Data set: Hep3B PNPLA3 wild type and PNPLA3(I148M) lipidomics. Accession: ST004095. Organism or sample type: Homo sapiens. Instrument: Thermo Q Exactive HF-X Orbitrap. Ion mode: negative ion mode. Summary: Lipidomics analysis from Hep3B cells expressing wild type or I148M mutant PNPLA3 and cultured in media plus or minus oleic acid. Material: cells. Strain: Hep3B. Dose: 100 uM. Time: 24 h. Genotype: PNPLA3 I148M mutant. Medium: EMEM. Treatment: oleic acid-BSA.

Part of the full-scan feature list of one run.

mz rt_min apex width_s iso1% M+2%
832.1531 14.54 7.2e4 6 - -
839.6549 14.54 6.9e4 12 - -
857.6145 14.54 5.5e4 15 - -
688.5887 14.55 1.7e5 6 39 -
802.5979 14.55 4.2e4 11 - -
1036.5692 14.57 1.2e5 20 - -
611.5639 14.57 1.1e5 19 - -
868.6069 14.57 1.0e5 13 74 -
756.5763 14.57 9.1e4 4 63 -
984.5571 14.57 5.9e4 8 - -
1689.2052 14.57 4.8e4 7 - -
1063.5889 14.57 4.4e4 10 - -
832.1780 14.58 5.9e4 5 50 -
991.6348 14.58 5.8e4 16 - -
243.1599 14.58 4.3e4 26 - -
854.5909 14.58 4.2e4 20 - -
776.5452 14.60 1.4e5 73 - -
917.5781 14.60 5.8e4 11 - -
359.0710 14.60 5.7e4 10 - -
530.3103 14.60 3.9e4 7 - -
1452.8947 14.61 1.1e5 6 77 30
708.6146 14.61 9.7e4 6 - -
819.5933 14.61 8.7e4 16 - -
776.6017 14.61 7.1e4 5 - -
899.5846 14.61 4.3e4 12 - -
969.5861 14.62 1.5e5 20 38 -
764.5588 14.62 9.6e4 8 56 -
965.6198 14.62 5.5e4 18 82 -
1098.5390 14.62 4.6e4 15 - -
1057.5715 14.62 4.2e4 8 - -
826.6405 14.64 3.2e5 7 54 12
862.5584 14.64 2.2e5 7 51 -
1164.7619 14.64 1.5e5 6 65 30
853.6600 14.64 5.8e4 5 - -
894.6266 14.64 5.0e4 7 - -
841.6218 14.64 4.0e4 10 - -
864.5732 14.65 1.6e5 21 61 -
769.6215 14.65 1.3e5 14 - -
715.6125 14.65 7.9e4 25 45 -
650.5734 14.65 6.3e4 6 - -
892.6071 14.67 9.5e4 12 47 -
786.5296 14.67 7.7e4 37 - -
1508.9203 14.67 7.2e4 7 83 41
930.5457 14.67 5.6e4 8 - -
934.6548 14.67 4.4e4 16 - -
356.1440 14.67 3.9e4 28 - -
897.6318 14.68 2.0e5 17 59 -
1423.8283 14.68 1.5e5 6 85 31
1062.5851 14.68 8.0e4 19 - -
736.5754 14.68 7.8e4 6 - -
1309.8353 14.68 7.2e4 7 - -
668.5840 14.68 5.0e4 5 - -
1322.3288 14.68 4.7e4 8 108 -
1000.5441 14.68 4.0e4 8 - -
1397.8512 14.70 6.3e4 7 80 56
242.9942 14.70 6.1e4 5 - -
770.6335 14.70 5.7e4 10 - -
1407.8712 14.70 5.6e4 7 85 -
239.1286 14.70 3.8e4 30 - -
624.5576 14.71 1.4e5 11 46 -
692.5450 14.73 1.1e5 14 55 -
872.5647 14.73 6.9e4 66 - -
829.6092 14.73 6.9e4 7 - -
1249.8154 14.74 2.0e5 8 88 35
1032.7209 14.76 2.7e5 10 - -
612.5578 14.76 7.7e4 7 43 -
883.6264 14.76 7.2e4 16 - -
1034.7273 14.76 5.8e4 10 - -
885.6426 14.77 2.0e5 24 33 -
732.5548 14.77 1.6e5 8 42 20
1305.8412 14.77 1.3e5 6 89 34
680.5458 14.77 5.7e4 8 - -
720.5903 14.77 3.9e4 16 - -
876.6246 14.79 1.1e5 8 41 -
1033.7236 14.80 1.7e5 10 - -
882.6238 14.80 1.2e5 20 - -
986.7156 14.80 5.8e4 8 - -
884.6389 14.82 3.4e5 22 - -
300.0965 14.82 9.5e4 34 - -
1173.7997 14.83 9.3e4 7 85 -
1219.8044 14.85 1.6e5 7 77 35
407.1688 14.85 9.6e4 12 - -
829.5975 14.86 7.3e4 9 - -
657.4748 14.86 6.8e4 23 48 -
1075.8851 14.86 6.3e4 10 51 -
1095.8539 14.88 2.5e5 12 69 28
676.5889 14.88 2.0e5 7 40 -
777.6347 14.88 1.8e5 37 46 -
778.5624 14.88 1.2e5 23 - -
811.5821 14.88 1.1e5 15 - -
1382.7417 14.88 9.5e4 8 63 36
1195.7704 14.88 8.9e4 7 73 34
220.8771 14.88 8.4e4 15 - -
1262.7373 14.88 7.5e4 7 103 42
221.8784 14.88 7.0e4 13 - -
828.5824 14.88 5.6e4 23 - -
629.4432 14.88 5.3e4 28 48 -
825.6359 14.88 4.7e4 13 - -
1044.8576 14.88 4.0e4 23 64 -
1236.7362 14.88 3.9e4 5 84 -
749.6045 14.88 3.8e4 11 - -
1132.7712 14.89 3.8e5 7 70 30
1314.7524 14.89 2.5e5 8 69 28
1168.7509 14.89 1.8e5 8 78 53
222.8779 14.89 1.3e5 14 - -
649.5140 14.89 9.3e4 31 47 -
1308.7353 14.89 8.6e4 6 72 -
216.8792 14.89 8.3e4 18 - -
219.8783 14.89 8.0e4 16 - -
218.8775 14.89 6.8e4 7 - -
595.3255 14.89 6.3e4 10 - -
224.8800 14.89 5.8e4 11 - -
230.9314 14.89 4.5e4 24 - -
1038.6777 14.91 1.0e5 8 67 -
866.5893 14.91 7.3e4 13 49 -
876.6893 14.91 6.7e4 12 - -
685.5063 14.91 5.1e4 23 44 -
860.5896 14.91 5.1e4 13 - -
1330.7214 14.91 4.5e4 7 94 -
234.9292 14.92 4.7e4 15 - -
782.5708 14.94 5.5e4 8 43 -
840.6576 14.95 1.9e5 7 54 -
774.5875 14.95 9.8e4 7 48 -
706.6002 14.95 5.6e4 5 - -
872.6838 14.97 2.7e5 6 61 18
875.6863 14.97 1.1e5 13 - -
940.6705 14.97 5.3e4 5 49 -
838.5584 14.98 2.0e5 9 - -
805.6442 14.98 2.0e5 18 44 -
867.6333 14.98 5.3e4 18 - -
907.5498 14.98 4.5e4 7 - -
1006.7053 14.98 3.9e4 10 - -
314.1122 14.98 3.8e4 29 - -
674.4848 15.00 5.2e4 68 - -
1161.7349 15.01 5.9e4 14 65 -
202.9284 15.01 5.2e4 7 - -
870.5639 15.03 8.5e4 8 61 -
1449.8452 15.03 8.3e4 7 95 58
1492.9249 15.03 6.2e4 6 81 39
751.5159 15.04 7.1e4 7 45 -
938.5525 15.04 4.1e4 5 - -
248.9726 15.06 2.6e5 38 - -
783.6378 15.06 8.3e4 18 56 -
1347.8121 15.06 6.9e4 5 63 -
845.6666 15.07 2.8e5 17 - -
726.6253 15.07 2.0e5 4 52 -
794.6112 15.07 1.3e5 6 53 -
1194.7751 15.07 1.3e5 8 80 67
650.5730 15.07 1.2e5 8 45 -
680.6199 15.07 7.8e4 6 68 -
890.5886 15.07 7.7e4 10 68 -
979.6347 15.07 6.8e4 17 - -
1193.7901 15.07 5.1e4 11 - -
613.5051 15.09 1.5e5 5 43 -
221.1544 15.09 1.2e5 13 - -
1288.7362 15.09 1.0e5 6 71 -
692.5840 15.09 8.8e4 5 46 -
479.1613 15.09 6.2e4 13 - -
1142.7336 15.09 6.1e4 6 44 -
311.2228 15.09 5.6e4 15 - -
229.1443 15.09 5.3e4 20 - -
1271.7660 15.09 4.8e4 5 116 -
1220.7492 15.10 3.4e5 7 74 36
911.6487 15.10 2.0e5 19 57 -
1204.7929 15.10 1.4e5 6 69 41
277.1445 15.10 1.3e5 11 - -
1234.0417 15.10 1.1e5 5 82 -
629.4919 15.10 9.3e4 6 49 -
283.2643 15.10 8.0e4 11 - -
873.6729 15.10 7.1e4 8 - -
468.8967 15.10 6.8e4 10 - -
485.4196 15.10 6.4e4 15 - -
739.5547 15.10 5.4e4 7 - -
732.5549 15.10 5.2e4 10 - -
257.1758 15.10 4.3e4 15 - -
285.9086 15.10 4.3e4 15 - -
495.4783 15.12 3.5e5 12 37 -
311.1687 15.12 2.9e5 353 - -
439.4155 15.12 2.4e5 12 - -
682.5284 15.12 1.9e5 8 - -
514.8928 15.12 1.5e5 9 - -
1106.7562 15.12 1.4e5 6 98 30
204.9701 15.12 9.8e4 10 - -
511.4731 15.12 9.0e4 15 - -
866.6299 15.12 8.3e4 23 - -
524.5130 15.12 8.3e4 9 - -
239.0923 15.12 7.5e4 18 - -
715.5525 15.12 7.1e4 5 53 -
430.9293 15.12 6.3e4 9 - -
465.4312 15.12 6.1e4 10 - -
383.3531 15.12 5.5e4 11 - -
409.3112 15.12 5.5e4 12 - -
285.2434 15.12 5.0e4 9 - -
215.1286 15.12 4.8e4 25 - -
556.5012 15.12 4.8e4 13 - -
328.9034 15.12 4.7e4 10 - -
250.1088 15.12 4.7e4 14 - -
257.2120 15.12 4.7e4 13 - -
474.2860 15.12 4.6e4 13 - -
479.4468 15.12 4.5e4 9 - -
